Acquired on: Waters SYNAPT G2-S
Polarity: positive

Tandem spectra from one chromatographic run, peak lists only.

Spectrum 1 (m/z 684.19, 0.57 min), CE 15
73.04 16
147.06 25
207.03 40
208.03 7
209.03 9
221.08 51
222.08 13
266.99 33
281.04 43
282.04 12
284.03 7
324.98 19
326.98 6
341.01 100
342.01 25
342.01 23
343.01 16
355.06 42
356.06 15
357.07 9
400.97 13
401.98 12
402.97 10
429.08 74
430.07 17
430.08 26
431.08 29
684.19 26

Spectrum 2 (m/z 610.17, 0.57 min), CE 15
73.05 8
147.06 7
147.06 19
149.04 9
221.08 59
222.08 21
266.99 87
267.99 16
269.00 10
281.05 75
281.94 7
282.05 16
283.05 7
326.96 5
327.95 7
329.95 7
355.06 100
356.06 5
356.06 23
357.06 7
400.97 5
400.98 19
401.97 5
401.98 7
415.02 5
415.03 8
610.15 5
610.18 13

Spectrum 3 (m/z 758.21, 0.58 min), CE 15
73.05 17
78.91 11
147.06 11
207.03 21
221.08 34
266.99 13
274.06 9
281.04 100
282.05 44
283.04 15
324.98 12
326.96 24
336.87 13
341.01 45
342.02 9
355.06 15
355.66 9
356.06 9
396.18 8
417.02 9
423.76 8
429.08 16
466.03 9
503.10 21
504.10 9
505.10 8
511.97 8
758.20 30

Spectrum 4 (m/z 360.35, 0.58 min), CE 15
51.02 5
58.06 7
91.05 15
105.96 13
114.74 6
131.88 8
153.08 11
165.97 5
166.96 5
183.65 6
194.95 5
198.12 25
206.99 6
219.01 5
223.77 14
238.74 7
257.61 8
268.29 100
269.30 17
271.30 5
289.03 6
297.91 6
327.96 5
358.78 10
360.17 5
360.19 7
360.26 5
360.36 84

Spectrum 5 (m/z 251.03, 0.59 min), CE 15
54.04 71
57.66 44
78.98 62
91.96 65
98.48 53
115.03 59
138.95 82
147.00 100
176.02 79
190.98 68
202.04 79
211.07 71
222.08 71
251.25 44

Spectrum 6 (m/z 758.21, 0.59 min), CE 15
73.05 14
147.06 14
147.07 8
149.04 11
207.03 25
221.08 12
222.08 10
266.99 8
281.05 100
282.05 22
283.04 24
326.96 13
328.96 10
341.01 33
342.01 8
355.06 27
356.06 5
414.87 6
415.03 12
416.03 13
429.08 21
430.08 9
432.07 6
503.10 5
504.10 6
504.10 10
758.20 17
758.22 6

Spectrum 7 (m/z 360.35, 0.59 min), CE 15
78.98 15
86.06 8
91.05 32
119.47 6
145.08 8
182.96 8
204.10 9
221.28 8
221.97 11
222.98 11
250.06 6
264.72 9
268.29 63
268.30 15
269.30 30
269.66 8
279.14 16
307.22 13
320.16 7
326.98 15
327.96 6
360.28 17
360.36 100

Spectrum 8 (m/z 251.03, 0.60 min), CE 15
117.00 61
119.60 100
120.69 59
132.08 32
152.04 64
179.04 52
191.04 52
211.99 59
219.01 41
222.08 32
223.08 91

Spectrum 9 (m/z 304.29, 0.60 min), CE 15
53.56 30
60.88 39
88.74 37
91.05 67
93.03 33
110.62 47
112.55 31
113.75 37
115.25 35
155.14 74
158.15 42
158.57 29
158.93 42
169.13 38
175.43 30
198.10 53
208.84 37
212.23 37
218.89 34
230.89 49
246.30 31
252.18 34
265.18 30
265.72 33
269.51 35
279.41 37
296.32 42
304.29 100

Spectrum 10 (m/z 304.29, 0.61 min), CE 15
69.04 53
78.69 17
86.51 26
91.05 40
91.05 73
92.02 18
92.87 18
100.08 18
133.32 32
133.38 18
138.95 24
144.11 18
190.98 24
202.60 19
208.25 18
212.12 29
212.23 100
212.24 34
215.18 30
225.93 19
248.98 18
271.00 48
281.52 21
289.80 33
298.97 24
304.29 23
304.29 66
304.30 18

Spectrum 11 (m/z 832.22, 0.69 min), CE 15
55.84 10
64.86 6
139.83 6
147.06 18
207.03 12
208.03 7
221.08 38
222.08 12
264.25 11
266.99 29
281.04 31
282.04 20
324.98 7
326.96 11
327.95 6
341.01 25
352.22 7
355.06 100
356.06 28
357.06 8
370.34 7
429.08 7
449.02 7
504.10 7
507.85 8
585.02 7
824.35 8
832.22 19

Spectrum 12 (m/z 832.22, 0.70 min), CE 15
73.05 9
147.06 25
207.03 20
221.08 59
222.08 14
223.08 7
266.99 18
281.04 66
282.04 20
300.14 8
326.96 8
341.01 24
342.01 10
355.06 100
356.05 8
356.07 45
356.07 8
357.06 11
401.97 7
415.03 11
417.38 12
429.08 9
431.08 8
503.10 8
509.29 13
514.37 10
750.53 8
832.22 22

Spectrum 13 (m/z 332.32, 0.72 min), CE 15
50.21 4
67.49 3
73.74 3
77.67 4
90.07 3
91.01 4
91.05 19
98.53 3
110.80 3
117.43 4
119.88 8
122.95 4
138.95 5
143.61 3
147.13 4
148.68 3
153.88 4
159.04 4
164.96 4
198.59 3
206.68 3
211.61 4
240.26 43
241.27 6
256.06 4
256.43 3
264.17 3
332.32 100

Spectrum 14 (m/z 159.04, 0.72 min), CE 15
54.36 23
71.87 11
80.98 10
87.02 19
93.28 14
113.00 32
113.39 17
117.00 12
117.14 11
128.02 24
157.09 10
159.04 17
159.05 100

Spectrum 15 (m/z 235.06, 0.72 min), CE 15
69.96 63
91.05 58
138.95 31
150.15 29
184.04 29
191.00 40
201.00 40
207.01 57
207.06 100
211.17 35
230.10 31
235.06 29

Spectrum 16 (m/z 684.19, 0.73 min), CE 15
73.05 11
117.36 5
147.06 13
207.03 22
207.03 9
208.03 6
209.02 7
221.08 44
266.99 8
268.00 13
281.05 23
281.05 5
283.04 5
326.96 8
341.01 100
342.01 29
343.01 12
344.01 4
355.06 35
356.06 14
378.92 8
400.97 8
400.98 6
429.07 19
429.08 36
430.07 7
431.08 7
684.19 17

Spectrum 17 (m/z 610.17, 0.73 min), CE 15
73.05 10
147.06 14
206.09 6
221.08 18
222.08 5
266.99 56
267.99 17
281.05 18
281.05 6
282.04 6
326.95 10
327.96 9
355.06 100
356.06 44
357.06 28
384.95 5
391.73 13
400.97 11
401.98 9
402.97 10
421.88 5
432.09 5
437.41 6
484.62 6
520.56 6
610.16 6
610.17 8
610.19 5

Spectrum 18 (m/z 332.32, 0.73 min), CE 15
90.63 1
91.05 16
117.00 2
122.95 4
138.95 5
160.97 1
162.98 1
164.96 2
165.02 1
182.99 3
189.00 3
200.11 2
204.99 1
212.23 1
219.01 1
219.75 2
232.99 1
240.26 60
241.27 8
243.55 2
261.06 4
270.09 3
273.68 1
277.84 2
292.47 5
315.69 1
325.13 1
332.32 100

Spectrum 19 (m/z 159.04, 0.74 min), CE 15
55.19 75
62.99 38
72.34 42
89.00 43
117.00 50
118.00 100

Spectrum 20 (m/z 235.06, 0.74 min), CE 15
80.89 44
106.16 79
131.08 38
135.09 44
173.07 100
193.02 27
218.11 54
235.06 29

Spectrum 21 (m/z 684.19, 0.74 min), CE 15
73.05 6
147.06 12
148.07 5
207.03 45
209.01 6
221.08 39
231.09 5
266.99 28
267.99 9
281.04 10
281.05 14
282.04 5
341.01 100
342.01 9
342.01 30
343.00 11
355.06 54
356.07 15
361.15 7
380.03 7
400.97 5
429.08 44
430.08 15
431.08 18
432.08 6
509.70 6
669.16 5
684.19 19

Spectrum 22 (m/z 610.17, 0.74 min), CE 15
73.05 25
147.06 35
207.02 10
221.08 73
223.08 19
239.09 12
251.60 7
266.99 10
267.00 63
267.99 26
268.98 7
268.99 8
281.05 49
282.04 8
285.00 9
355.06 100
356.06 57
357.06 29
357.07 16
358.07 15
400.98 11
401.98 10
402.96 8
402.98 7
415.03 12
417.03 10
491.60 8
610.17 10

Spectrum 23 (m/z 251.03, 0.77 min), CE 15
138.95 100
146.95 31
156.96 75
178.96 39
182.09 83
188.08 23
193.00 89
197.10 39
219.01 22

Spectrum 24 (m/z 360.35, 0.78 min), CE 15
58.06 3
91.05 27
139.10 5
158.23 5
166.94 6
172.21 3
180.99 4
188.98 3
190.96 4
268.29 61
268.32 6
269.30 14
269.40 3
270.30 8
360.32 3
360.35 100

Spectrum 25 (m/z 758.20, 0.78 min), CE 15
147.06 20
207.03 13
221.07 8
221.08 32
223.08 8
266.99 9
281.04 100
282.05 19
283.04 13
324.98 5
326.96 23
341.01 46
342.01 19
343.01 14
344.01 4
346.97 6
355.06 23
356.06 6
357.06 5
415.03 12
416.03 6
417.02 5
429.08 12
431.08 6
503.09 16
503.11 5
504.10 9
758.21 23

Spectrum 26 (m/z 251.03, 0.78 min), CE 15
118.08 54
119.02 37
122.99 100
129.03 77
138.95 63

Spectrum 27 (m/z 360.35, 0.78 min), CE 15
65.04 4
71.21 2
78.98 3
91.05 7
147.95 3
150.12 3
165.14 3
184.95 2
188.99 7
201.06 2
219.01 2
220.96 2
234.18 2
238.99 3
268.29 37
268.30 5
268.63 2
286.34 2
315.90 2
344.32 5
344.91 2
352.89 4
360.36 100

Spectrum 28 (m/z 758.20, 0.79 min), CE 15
147.06 18
149.04 11
207.03 20
221.08 23
267.00 10
281.05 100
282.04 19
282.05 16
283.04 7
283.04 10
326.96 11
341.00 21
341.01 19
342.02 14
355.06 13
356.06 7
383.90 7
415.03 18
415.04 7
416.03 7
429.08 17
430.08 7
431.08 7
503.09 12
504.09 12
504.10 8
505.09 8
758.20 41

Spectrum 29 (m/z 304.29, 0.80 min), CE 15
51.70 24
53.76 50
57.45 36
64.91 27
66.85 32
88.33 26
88.38 31
88.58 56
91.05 31
101.27 24
120.90 24
129.51 25
133.79 25
152.23 36
158.18 22
171.66 27
177.66 24
181.21 30
182.81 20
212.23 50
219.78 27
239.58 36
246.18 61
293.44 30
297.16 34
300.42 26
304.29 97
304.30 100

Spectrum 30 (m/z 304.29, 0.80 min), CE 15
58.06 8
83.79 9
90.58 14
91.05 22
123.49 15
132.05 13
141.72 38
142.02 10
144.01 19
156.96 9
165.96 9
171.04 27
193.05 17
207.72 14
208.03 11
208.73 13
212.23 100
223.13 12
235.06 10
255.95 14
256.62 25
258.13 12
260.87 19
266.71 28
293.89 10
296.47 13
304.29 47
304.30 23

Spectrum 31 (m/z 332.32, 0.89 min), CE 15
51.70 3
55.92 4
62.60 3
65.28 3
78.61 3
78.98 4
85.78 3
91.05 16
98.49 3
109.35 3
119.19 5
138.95 11
144.57 4
149.42 3
172.13 3
172.97 3
174.74 5
175.24 3
190.98 5
194.97 3
219.01 4
240.26 42
240.52 4
241.27 4
297.14 3
306.63 3
324.93 3
332.32 100

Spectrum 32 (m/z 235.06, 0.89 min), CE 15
79.19 24
79.92 100
110.50 60
150.03 47
171.64 59
175.12 84
176.93 45
178.98 26
205.42 53

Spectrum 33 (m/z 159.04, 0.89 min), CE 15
66.48 66
74.10 39
77.06 26
78.98 31
102.66 39
111.02 50
114.43 26
117.00 33
131.01 100
159.09 38

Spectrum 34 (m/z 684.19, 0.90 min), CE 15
73.04 11
147.06 21
149.04 7
207.03 26
207.03 7
208.03 7
221.08 64
248.98 6
266.99 35
281.05 19
282.05 8
324.98 9
326.98 10
341.01 100
342.01 36
343.01 32
355.06 31
355.07 9
356.06 11
400.98 20
429.08 60
430.07 26
431.08 14
499.03 6
530.61 7
635.64 6
637.43 9
684.19 38

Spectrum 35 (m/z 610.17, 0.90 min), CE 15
112.89 13
147.06 53
148.06 19
207.03 15
221.08 14
221.08 54
251.03 10
261.98 13
266.99 87
267.99 36
268.99 19
281.05 88
282.32 10
304.84 24
305.86 11
355.06 40
355.06 100
356.06 11
356.06 27
356.20 17
357.06 30
358.06 18
385.95 18
400.98 26
400.98 21
402.97 12
525.57 15
610.17 36

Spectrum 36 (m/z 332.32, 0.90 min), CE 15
58.07 2
65.04 3
79.13 2
91.05 15
92.06 3
115.01 2
115.02 2
122.95 5
122.96 4
138.95 2
159.54 2
165.97 2
181.00 3
194.97 2
198.42 2
202.97 2
219.01 2
235.18 5
240.26 48
240.56 2
241.26 10
241.46 2
251.00 2
298.75 2
306.91 2
328.17 2
332.33 100
332.60 2

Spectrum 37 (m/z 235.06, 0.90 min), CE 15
74.68 20
135.09 20
167.08 30
196.02 46
235.05 48
235.06 100

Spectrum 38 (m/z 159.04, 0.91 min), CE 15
53.00 59
113.00 41
115.02 59
117.00 100
129.04 69
134.06 46
159.04 62

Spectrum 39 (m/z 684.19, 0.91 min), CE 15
147.06 9
147.06 26
207.02 6
207.03 30
208.03 15
209.02 9
221.08 51
222.08 14
266.99 50
281.04 36
282.05 7
297.10 6
324.99 12
341.01 100
342.01 22
343.01 30
355.06 20
355.07 8
356.06 12
357.06 13
385.95 9
400.98 10
401.97 7
429.08 46
430.08 19
431.08 22
432.09 6
684.19 24

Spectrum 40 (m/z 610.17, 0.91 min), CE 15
73.05 14
147.06 38
187.94 15
207.03 10
221.08 35
221.25 7
222.08 22
222.09 6
261.77 7
265.05 8
266.99 62
268.00 11
281.04 38
282.04 9
282.05 11
283.05 8
327.82 7
339.61 8
342.01 8
355.06 100
356.07 31
357.07 14
400.97 8
400.98 13
401.98 19
402.97 13
415.03 16
610.17 13

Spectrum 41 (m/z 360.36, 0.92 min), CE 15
62.71 9
63.94 9
69.29 8
75.49 9
75.74 9
76.22 9
91.05 11
94.73 8
104.51 8
104.61 11
109.49 10
134.20 17
161.23 14
179.98 9
188.68 8
202.15 11
207.28 9
209.29 9
235.92 13
249.36 12
258.63 8
268.29 29
294.74 9
295.32 9
317.15 9
325.10 12
327.78 12
360.36 100

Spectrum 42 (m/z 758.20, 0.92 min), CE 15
73.05 13
147.06 49
148.06 8
207.03 16
221.08 23
222.08 8
281.04 100
282.05 34
283.04 7
283.05 13
326.96 16
326.96 7
341.01 57
342.01 21
343.01 9
355.06 14
357.06 14
366.10 6
415.03 23
416.03 9
417.02 6
418.03 6
426.66 8
429.07 9
503.09 21
505.09 6
550.10 6
758.20 22

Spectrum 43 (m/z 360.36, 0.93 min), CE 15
56.75 6
59.97 5
74.09 5
82.51 7
86.29 14
90.50 6
91.05 17
142.26 16
144.42 7
166.96 5
182.95 10
183.96 13
202.09 8
216.33 21
221.08 5
221.97 9
257.54 21
268.29 55
269.30 48
285.14 7
288.03 13
320.11 13
322.84 10
342.31 8
352.92 7
360.36 100

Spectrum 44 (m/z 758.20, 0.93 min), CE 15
73.05 13
147.06 9
149.04 4
207.03 20
208.03 6
220.90 4
221.08 30
222.08 9
266.99 8
268.00 5
281.05 100
282.05 25
283.04 4
283.05 5
326.96 6
328.96 4
341.01 33
343.01 4
355.06 17
415.03 11
416.03 8
417.03 7
418.98 4
429.08 10
430.07 5
430.08 11
503.10 16
758.20 10

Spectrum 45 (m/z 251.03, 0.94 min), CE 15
50.65 40
51.68 40
64.89 100
70.11 47
73.74 87
84.41 41
86.51 43
90.11 40
94.96 75
104.16 55
104.91 54
117.99 46
118.36 48
134.87 50
136.44 53
138.31 51
138.90 44
147.72 41
150.72 48
157.83 46
160.42 40
162.77 50
181.13 43
190.25 58
213.59 59
220.95 73
226.88 62
245.19 41

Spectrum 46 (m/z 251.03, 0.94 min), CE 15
106.00 71
112.08 22
117.94 100
118.32 37
156.96 25
159.05 19
189.39 22
227.58 42
231.37 62
242.18 25

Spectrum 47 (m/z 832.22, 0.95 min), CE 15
73.05 9
89.57 9
147.06 11
155.29 10
159.81 10
207.03 11
221.08 56
223.08 12
266.99 35
281.05 67
282.05 12
324.98 15
326.96 10
327.96 12
341.01 28
352.17 13
355.06 100
355.57 12
356.07 40
357.06 24
400.98 14
431.08 11
568.81 19
581.48 11
805.45 9
829.46 11
832.22 32
832.23 15

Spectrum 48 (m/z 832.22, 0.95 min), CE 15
73.05 28
133.63 12
207.03 22
221.08 72
222.08 22
267.00 27
281.04 78
282.05 20
311.92 19
320.54 9
326.96 16
341.01 33
342.01 10
342.02 9
343.01 11
355.06 100
356.06 18
356.07 21
357.06 33
396.14 10
415.02 9
417.01 14
429.07 10
464.24 14
636.33 20
660.30 14
772.56 9
832.22 43

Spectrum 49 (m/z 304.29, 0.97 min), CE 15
51.71 41
58.42 29
63.83 37
68.64 28
69.56 35
70.03 32
70.82 31
72.59 49
80.91 41
81.93 45
87.10 48
95.89 33
107.05 30
114.96 29
117.57 30
138.27 37
155.32 33
182.09 29
190.47 43
202.50 46
211.68 33
212.23 35
213.23 46
239.27 31
241.83 37
276.57 34
301.28 37
304.29 100

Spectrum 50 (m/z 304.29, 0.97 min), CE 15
53.18 10
81.07 10
91.05 32
93.70 10
105.77 17
107.89 8
138.95 21
144.08 10
148.97 8
167.58 15
174.19 19
192.41 28
203.00 8
204.14 11
212.23 100
213.23 12
220.85 43
226.24 9
238.20 11
249.07 20
275.22 8
286.35 12
297.39 22
304.29 90
304.30 33
304.59 9

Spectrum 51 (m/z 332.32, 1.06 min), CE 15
56.12 2
58.07 4
79.77 3
82.70 3
91.05 29
91.57 5
110.04 2
123.76 4
133.20 3
136.17 3
136.67 3
138.95 9
140.97 3
144.61 3
180.25 3
182.99 3
197.29 3
207.07 3
233.59 3
240.26 32
241.27 5
244.31 3
252.04 3
275.93 4
289.65 2
318.24 4
323.17 3
332.32 100
